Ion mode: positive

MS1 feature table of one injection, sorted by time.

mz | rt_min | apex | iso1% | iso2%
158.003 | 3.61 | 3.5e1 | - | -
114.977 | 3.61 | 1.0e1 | - | -
159.963 | 3.61 | 8.1e0 | - | -
579.091 | 3.62 | 3.1e1 | - | -
635.023 | 3.62 | 1.0e1 | - | -
614.136 | 3.62 | 7.1e0 | - | -
391.269 | 3.62 | 6.1e0 | - | -
149.034 | 3.64 | 6.1e0 | - | -
139.026 | 3.65 | 7.1e0 | - | -
452.143 | 3.68 | 2.3e1 | - | -
112.014 | 3.68 | 8.1e0 | - | -
126.969 | 3.68 | 7.1e0 | - | -
117.942 | 3.69 | 1.1e1 | - | -
130.972 | 3.70 | 5.1e1 | - | -
171.990 | 3.70 | 1.2e1 | - | -
158.005 | 3.73 | 3.6e1 | - | -
186.955 | 3.75 | 3.3e1 | - | -
128.955 | 3.75 | 4.9e1 | - | -
112.965 | 3.75 | 1.1e1 | - | -
406.145 | 3.76 | 3.1e1 | - | -
143.043 | 3.76 | 8.1e0 | - | -
727.161 | 3.76 | 6.1e0 | - | -
452.142 | 3.77 | 3.3e1 | - | -
236.940 | 3.77 | 6.6e0 | - | -
111.023 | 3.78 | 3.0e1 | - | -
100.514 | 3.79 | 1.1e1 | - | -
117.947 | 3.79 | 8.1e0 | - | -
459.101 | 3.79 | 7.1e0 | - | -
580.092 | 3.81 | 3.3e1 | - | -
580.113 | 3.81 | 3.9e1 | - | -
680.011 | 3.81 | 1.3e1 | - | -
579.106 | 3.82 | 2.5e1 | - | -
110.020 | 3.82 | 1.1e1 | - | -
406.149 | 3.84 | 3.9e1 | 28 | -
408.164 | 3.85 | 4.8e1 | - | -
112.961 | 3.85 | 1.4e1 | - | -
110.025 | 3.85 | 9.1e0 | - | -
114.973 | 3.86 | 1.3e1 | - | -
1161.167 | 3.86 | 1.3e1 | - | -
145.933 | 3.86 | 1.3e1 | - | -
